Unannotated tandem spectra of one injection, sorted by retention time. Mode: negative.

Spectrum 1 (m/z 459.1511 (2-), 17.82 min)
<mzs>60.948 245.091 301.653 459.150</mzs>
<intensities>7.09 100.00 8.36 26.56</intensities>

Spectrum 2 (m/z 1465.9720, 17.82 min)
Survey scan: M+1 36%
<mzs>155.893 162.047 361.189 505.349 708.752 735.685 1248.130</mzs>
<intensities>38.01 39.75 34.57 35.18 100.00 40.06 45.95</intensities>

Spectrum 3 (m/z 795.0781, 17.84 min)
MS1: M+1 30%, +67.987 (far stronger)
<mzs>82.015 204.239 219.080 389.463 602.283 795.077</mzs>
<intensities>18.63 21.07 100.00 22.99 21.81 90.58</intensities>

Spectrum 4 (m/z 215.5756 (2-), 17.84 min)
<mzs>125.872 126.880 157.862 170.871 182.860 194.988</mzs>
<intensities>100.00 7.70 29.49 4.15 10.05 5.12</intensities>

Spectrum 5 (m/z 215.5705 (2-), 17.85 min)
<mzs>125.872 126.880 157.862 170.870 182.859</mzs>
<intensities>100.00 7.72 27.56 4.63 10.08</intensities>

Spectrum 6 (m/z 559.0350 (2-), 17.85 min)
<mzs>53.610 54.182 60.874 65.180 69.229 87.422 114.939 138.001 167.222 169.160 215.225 539.026 559.036</mzs>
<intensities>1.48 1.45 3.48 1.68 1.40 1.40 1.45 1.46 1.76 1.49 22.89 2.09 100.00</intensities>

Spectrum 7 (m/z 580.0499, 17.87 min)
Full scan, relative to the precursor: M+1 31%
<mzs>60.024 60.943 185.110 314.826 347.030 367.035 491.055 559.037 560.045 580.050</mzs>
<intensities>0.74 1.78 0.67 0.73 0.72 8.22 1.22 1.28 1.82 100.00</intensities>

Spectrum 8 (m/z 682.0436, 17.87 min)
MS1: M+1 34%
<mzs>92.995 143.011 213.014 219.083 219.108 239.013 453.033 650.047 682.042</mzs>
<intensities>4.23 15.16 35.38 10.71 4.88 5.80 100.00 10.08 45.56</intensities>

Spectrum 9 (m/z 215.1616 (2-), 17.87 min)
<mzs>125.872 126.881 157.862 166.992 170.871 182.859 194.988 219.099</mzs>
<intensities>100.00 5.69 27.12 5.88 4.66 31.42 9.36 5.09</intensities>

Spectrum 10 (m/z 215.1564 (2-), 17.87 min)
<mzs>122.894 125.872 126.880 157.862 166.992 170.870 182.859 194.987</mzs>
<intensities>4.00 100.00 10.18 26.00 6.77 5.63 28.47 8.64</intensities>

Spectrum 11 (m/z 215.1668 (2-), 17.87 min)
<mzs>122.894 125.872 126.880 157.862 166.992 170.870 182.859 194.988</mzs>
<intensities>4.56 100.00 7.03 27.98 4.89 4.25 30.91 8.19</intensities>

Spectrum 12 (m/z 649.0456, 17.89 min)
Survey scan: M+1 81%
<mzs>50.930 59.967 113.942 159.042 213.015 218.140 327.005 347.013 367.018 387.025 435.023 544.910 580.048 582.778 594.411 629.041 649.046</mzs>
<intensities>1.17 1.06 0.97 0.98 3.60 5.82 1.50 2.06 2.04 1.68 18.90 1.28 2.53 1.55 1.11 3.14 100.00</intensities>

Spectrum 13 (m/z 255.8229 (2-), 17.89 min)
<mzs>219.845</mzs>
<intensities>100.00</intensities>

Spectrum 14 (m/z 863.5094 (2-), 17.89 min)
<mzs>60.718 60.721 88.069 94.124 136.908 156.325 213.014 216.402 286.853 301.659 575.327</mzs>
<intensities>13.20 14.60 11.02 11.11 11.63 15.70 25.27 100.00 11.08 13.76 13.01</intensities>

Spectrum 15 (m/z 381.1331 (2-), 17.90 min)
<mzs>58.788 60.718 95.762 116.593 118.859 137.390 154.053 208.076 216.392 240.066 340.988 359.962 360.993 381.134</mzs>
<intensities>2.95 7.23 3.02 3.63 3.07 3.04 10.66 13.04 29.54 9.22 6.22 4.21 4.39 100.00</intensities>

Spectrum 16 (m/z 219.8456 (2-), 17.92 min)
<mzs>129.867 143.898 158.885 159.894 160.842 160.892 161.857 184.876 187.889 201.835 201.882 202.887 219.846</mzs>
<intensities>1.97 0.93 0.72 1.83 6.57 0.52 0.60 1.31 0.54 1.43 1.08 1.46 100.00</intensities>

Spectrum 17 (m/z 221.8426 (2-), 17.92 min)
<mzs>145.898 160.885 161.894 162.839 176.837 186.873 202.887 203.832 203.877 204.884 218.897 221.843 239.851</mzs>
<intensities>0.97 0.57 1.82 8.91 2.35 0.68 0.81 2.42 0.57 1.51 0.54 100.00 0.53</intensities>

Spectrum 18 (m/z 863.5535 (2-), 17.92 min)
<mzs>68.161 80.204 213.015 218.707 219.000 242.322 775.769</mzs>
<intensities>27.32 25.95 38.41 24.05 100.00 23.77 32.64</intensities>

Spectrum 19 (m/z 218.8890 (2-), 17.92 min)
<mzs>60.941 60.944 61.987 128.869 129.866 142.898 157.884 158.894 159.893 160.841 170.987 172.883 174.990 175.037 178.992 184.876 186.887 190.993 198.981 198.999 201.834 201.881</mzs>
<intensities>16.72 19.55 13.83 15.53 35.40 19.45 23.14 44.41 20.28 100.00 22.76 13.82 69.11 15.75 26.41 16.24 18.14 15.08 41.72 28.51 50.41 16.01</intensities>

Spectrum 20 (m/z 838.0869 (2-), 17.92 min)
<mzs>60.175 60.938 60.942 67.819 68.699 75.757 78.145 80.379 118.186 134.739 211.890 212.887 301.653 327.000 345.042 376.291 394.149 702.057 838.090</mzs>
<intensities>37.26 77.44 78.52 39.89 42.41 38.92 43.60 39.04 41.65 39.23 41.06 40.58 77.20 39.14 40.72 49.66 45.07 69.24 100.00</intensities>

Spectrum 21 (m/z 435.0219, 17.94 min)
<mzs>60.943 152.995 327.006 347.011 367.022 395.008 415.020 435.023</mzs>
<intensities>1.06 0.51 2.50 2.11 0.84 0.55 2.30 100.00</intensities>

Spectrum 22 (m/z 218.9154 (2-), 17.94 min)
<mzs>60.950 127.869 128.870 129.867 132.990 142.897 143.898 157.885 158.892 159.893 160.842 170.987 174.990 175.038 178.993 184.876 186.888 198.982 198.999 201.835 201.880 202.888</mzs>
<intensities>11.34 17.11 15.10 36.51 14.20 16.58 12.63 14.72 22.21 23.63 100.00 16.73 53.23 11.62 14.24 13.75 13.01 22.61 17.61 45.70 16.82 12.10</intensities>

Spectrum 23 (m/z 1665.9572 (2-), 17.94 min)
<mzs>217.384 542.263 1596.091</mzs>
<intensities>100.00 14.90 18.40</intensities>

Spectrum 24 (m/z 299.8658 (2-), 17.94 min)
<mzs>68.995 112.985 127.869 187.941 217.385 219.845 221.843 228.903 246.869 248.866 260.886 261.893 262.882 263.890 299.866</mzs>
<intensities>14.27 44.70 4.74 5.38 7.67 23.17 40.43 4.32 9.28 21.23 14.00 49.05 32.42 100.00 4.29</intensities>

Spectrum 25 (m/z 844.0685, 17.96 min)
<mzs>60.942 60.945 101.056 165.916 347.141 388.165 702.850 814.101</mzs>
<intensities>81.64 99.12 45.61 42.72 47.61 50.63 100.00 47.95</intensities>

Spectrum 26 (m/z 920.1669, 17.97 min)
<mzs>199.962 234.123 273.722 301.708 390.961 702.659 702.829 907.641</mzs>
<intensities>41.02 50.05 45.04 100.00 49.10 64.79 62.89 50.59</intensities>

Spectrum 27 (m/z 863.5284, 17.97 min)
<mzs>60.939 60.943 60.950 68.010 213.013 267.152 301.704 379.724 702.569</mzs>
<intensities>44.32 45.99 35.18 32.26 61.27 38.25 100.00 34.27 52.42</intensities>

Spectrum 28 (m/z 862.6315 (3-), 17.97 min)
<mzs>301.658 702.533 1258.094 2490.399</mzs>
<intensities>100.00 61.56 37.73 36.99</intensities>

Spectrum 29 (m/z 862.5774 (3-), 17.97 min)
<mzs>193.007 211.433 288.556 435.020 702.565 1751.277</mzs>
<intensities>63.86 53.59 59.42 100.00 88.58 61.50</intensities>

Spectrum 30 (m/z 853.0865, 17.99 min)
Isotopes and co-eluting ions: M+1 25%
<mzs>60.944 213.015 381.174 701.725 853.093</mzs>
<intensities>31.27 29.54 13.33 19.48 100.00</intensities>

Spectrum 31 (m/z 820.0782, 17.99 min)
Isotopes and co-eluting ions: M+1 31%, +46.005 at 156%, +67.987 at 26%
<mzs>60.945 60.948 66.996 215.030 244.135 494.048 545.409 820.076</mzs>
<intensities>6.73 12.61 5.70 100.00 6.19 7.09 6.60 42.11</intensities>

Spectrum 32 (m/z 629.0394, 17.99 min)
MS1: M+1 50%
<mzs>101.998 148.174 218.017 218.042 335.685 521.023 609.034 629.039</mzs>
<intensities>1.31 1.39 2.89 3.87 1.33 1.83 3.52 100.00</intensities>

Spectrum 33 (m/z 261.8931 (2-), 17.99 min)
<mzs>99.925 153.868 160.842 184.876 202.887 210.892 215.939 215.965 219.846 220.853 223.839 224.907 225.798 225.838 228.903 242.919 243.810 246.869 261.893 279.858</mzs>
<intensities>6.29 5.47 35.74 4.79 8.04 10.35 4.45 12.13 100.00 8.87 34.86 7.61 4.28 4.66 20.19 21.66 6.45 39.55 54.15 5.01</intensities>

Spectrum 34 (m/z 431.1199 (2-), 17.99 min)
<mzs>57.008 60.760 68.673 73.502 143.049 153.614 162.838 173.058 199.037 215.942 231.012 231.075 390.990 411.005 431.123</mzs>
<intensities>4.73 10.42 4.80 4.79 7.55 4.56 7.14 49.97 75.50 55.44 7.28 100.00 11.05 24.82 21.11</intensities>

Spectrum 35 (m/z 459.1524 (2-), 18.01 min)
<mzs>215.721 215.758 245.091 245.119 301.661 459.149</mzs>
<intensities>8.92 15.09 100.00 5.69 6.44 27.66</intensities>

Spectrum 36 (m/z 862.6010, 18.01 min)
<mzs>61.906 102.869 213.014 214.901 218.982 219.009 223.275 385.730 410.666 506.476 532.919 796.517</mzs>
<intensities>31.27 22.94 50.64 27.05 41.73 100.00 23.50 28.50 27.45 27.12 28.52 31.27</intensities>

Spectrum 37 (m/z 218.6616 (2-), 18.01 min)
<mzs>60.949 61.987 65.738 127.870 128.869 128.878 132.990 142.897 157.885 158.893 159.859 166.148 170.987 172.883 173.993 174.989 175.038 178.991 186.889 190.993 198.982 199.000</mzs>
<intensities>11.56 14.06 6.36 100.00 7.87 7.40 5.99 10.58 9.54 20.35 34.12 5.77 9.36 7.53 5.58 42.63 12.52 10.13 5.59 7.77 18.11 14.61</intensities>

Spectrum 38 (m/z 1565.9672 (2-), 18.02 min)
<mzs>138.697 710.660 710.793 810.429 1036.492 1405.975</mzs>
<intensities>29.74 100.00 35.84 30.49 31.49 49.24</intensities>

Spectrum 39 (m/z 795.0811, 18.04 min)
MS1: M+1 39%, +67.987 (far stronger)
<mzs>60.810 83.604 111.675 215.558 215.578 301.658 576.691 628.270 795.077</mzs>
<intensities>16.96 8.91 7.46 8.54 100.00 11.07 8.54 8.33 41.53</intensities>

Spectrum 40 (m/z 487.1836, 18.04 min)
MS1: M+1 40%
<mzs>54.073 54.987 60.944 73.040 85.040 115.900 139.940 148.968 173.058 246.901 259.107 268.916 487.184</mzs>
<intensities>5.13 4.60 14.09 68.46 5.26 4.57 5.87 5.12 8.00 5.47 100.00 6.69 65.33</intensities>

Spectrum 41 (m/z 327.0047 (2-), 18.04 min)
<mzs>55.305 55.455 60.941 60.945 73.782 74.038 90.143 97.377 98.537 152.287 240.987 247.002 247.031 252.398 278.986 286.992 298.322 301.714 307.001 327.005</mzs>
<intensities>2.12 2.19 1.90 4.17 1.70 1.79 1.88 2.00 1.81 1.87 2.19 2.20 1.89 1.90 2.56 11.36 1.95 2.08 29.86 100.00</intensities>

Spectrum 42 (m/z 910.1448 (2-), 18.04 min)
<mzs>64.983 71.361 75.906 123.247 132.204 135.206 163.239 177.422 215.208 656.840 702.680</mzs>
<intensities>73.44 78.42 77.25 74.37 77.69 68.80 90.04 80.66 74.22 75.59 100.00</intensities>

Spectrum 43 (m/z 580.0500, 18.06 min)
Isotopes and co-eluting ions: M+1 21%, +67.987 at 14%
<mzs>60.944 76.010 347.029 367.036 491.046 559.039 560.048 580.051</mzs>
<intensities>1.99 0.63 0.85 9.94 1.54 2.17 1.67 100.00</intensities>

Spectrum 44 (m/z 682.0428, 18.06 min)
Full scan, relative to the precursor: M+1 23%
<mzs>92.995 143.011 178.828 213.015 219.092 239.012 453.034 650.052 682.045</mzs>
<intensities>5.12 26.64 4.61 44.60 19.41 5.13 100.00 13.23 59.47</intensities>

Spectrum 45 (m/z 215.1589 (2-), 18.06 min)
<mzs>122.893 125.872 126.881 157.862 166.992 170.871 182.859 194.987 219.100</mzs>
<intensities>4.39 100.00 8.09 28.10 5.50 4.46 24.34 8.41 5.15</intensities>

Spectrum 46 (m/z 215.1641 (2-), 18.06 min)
<mzs>122.893 125.872 126.880 157.863 170.871 182.860 194.987 219.096</mzs>
<intensities>4.43 100.00 8.95 27.71 5.07 18.68 7.37 4.04</intensities>

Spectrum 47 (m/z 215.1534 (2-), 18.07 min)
<mzs>122.893 125.872 126.880 157.863 182.859 194.988 219.074</mzs>
<intensities>5.09 100.00 7.40 29.05 15.59 6.80 4.09</intensities>

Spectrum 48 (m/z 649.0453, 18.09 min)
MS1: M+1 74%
<mzs>145.865 166.994 213.014 218.094 218.120 336.729 347.012 367.018 435.023 580.051 629.045 649.046</mzs>
<intensities>1.07 1.26 2.56 3.79 3.56 1.14 1.94 1.52 19.45 2.43 2.77 100.00</intensities>

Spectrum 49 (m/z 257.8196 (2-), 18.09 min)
<mzs>219.845 221.842</mzs>
<intensities>47.75 100.00</intensities>

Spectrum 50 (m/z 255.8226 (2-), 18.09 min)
<mzs>219.845</mzs>
<intensities>100.00</intensities>

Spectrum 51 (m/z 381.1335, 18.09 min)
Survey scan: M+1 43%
<mzs>60.947 121.866 154.053 208.076 231.117 240.066 340.988 360.997 381.135</mzs>
<intensities>7.54 2.95 6.02 12.92 2.88 10.12 10.59 4.73 100.00</intensities>

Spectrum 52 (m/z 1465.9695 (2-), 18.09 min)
<mzs>102.536 133.622 328.194 382.022 390.411 421.694 709.096 806.286 1165.115</mzs>
<intensities>36.57 36.99 37.21 33.33 37.40 34.35 100.00 37.33 47.61</intensities>

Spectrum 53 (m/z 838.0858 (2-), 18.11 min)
<mzs>60.944 70.406 76.414 290.704 301.707 489.126 551.342 701.980 838.083</mzs>
<intensities>86.91 28.39 28.96 29.00 50.05 31.18 32.76 61.77 100.00</intensities>

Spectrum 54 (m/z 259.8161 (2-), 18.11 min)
<mzs>218.060 221.842 223.840</mzs>
<intensities>5.59 100.00 56.69</intensities>

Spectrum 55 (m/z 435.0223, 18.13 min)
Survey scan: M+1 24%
<mzs>218.982 307.001 327.007 347.010 367.019 395.009 415.019 435.023</mzs>
<intensities>1.15 0.52 2.79 1.76 0.79 0.98 2.48 100.00</intensities>

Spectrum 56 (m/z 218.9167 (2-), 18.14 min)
<mzs>60.589 61.987 127.869 128.870 129.867 142.898 157.885 158.892 159.893 160.842 170.987 172.883 174.990 175.037 178.992 184.876 198.982 199.000 201.835 201.881 202.887 237.856</mzs>
<intensities>15.94 36.91 22.00 17.15 52.54 37.83 17.73 43.63 26.42 100.00 30.28 31.44 97.55 23.25 33.30 25.07 36.91 29.09 69.79 14.71 23.36 16.33</intensities>

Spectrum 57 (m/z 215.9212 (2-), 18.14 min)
<mzs>125.872 126.881 157.863</mzs>
<intensities>100.00 7.87 29.25</intensities>

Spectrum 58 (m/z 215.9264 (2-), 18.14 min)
<mzs>61.987 125.872 126.880 157.863</mzs>
<intensities>4.19 100.00 9.03 29.25</intensities>

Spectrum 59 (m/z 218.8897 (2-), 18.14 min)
<mzs>61.987 127.869 128.869 129.866 132.990 142.897 157.884 158.892 159.893 160.842 170.987 172.883 174.990 175.037 178.992 184.876 186.888 190.992 198.982 199.000 201.835 202.887</mzs>
<intensities>24.61 18.73 24.04 37.07 15.96 28.73 23.63 37.96 23.49 54.17 18.97 23.73 100.00 29.77 30.88 16.59 16.23 15.99 45.46 33.21 62.81 13.25</intensities>

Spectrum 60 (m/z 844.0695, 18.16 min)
<mzs>107.046 145.007 154.810 748.737</mzs>
<intensities>89.99 100.00 92.33 95.90</intensities>

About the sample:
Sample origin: Danio rerio
Mass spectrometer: Thermo Q Exactive HF-X Orbitrap
Material: muscle
Genotype: wild type
Time: 4 weeks
Method: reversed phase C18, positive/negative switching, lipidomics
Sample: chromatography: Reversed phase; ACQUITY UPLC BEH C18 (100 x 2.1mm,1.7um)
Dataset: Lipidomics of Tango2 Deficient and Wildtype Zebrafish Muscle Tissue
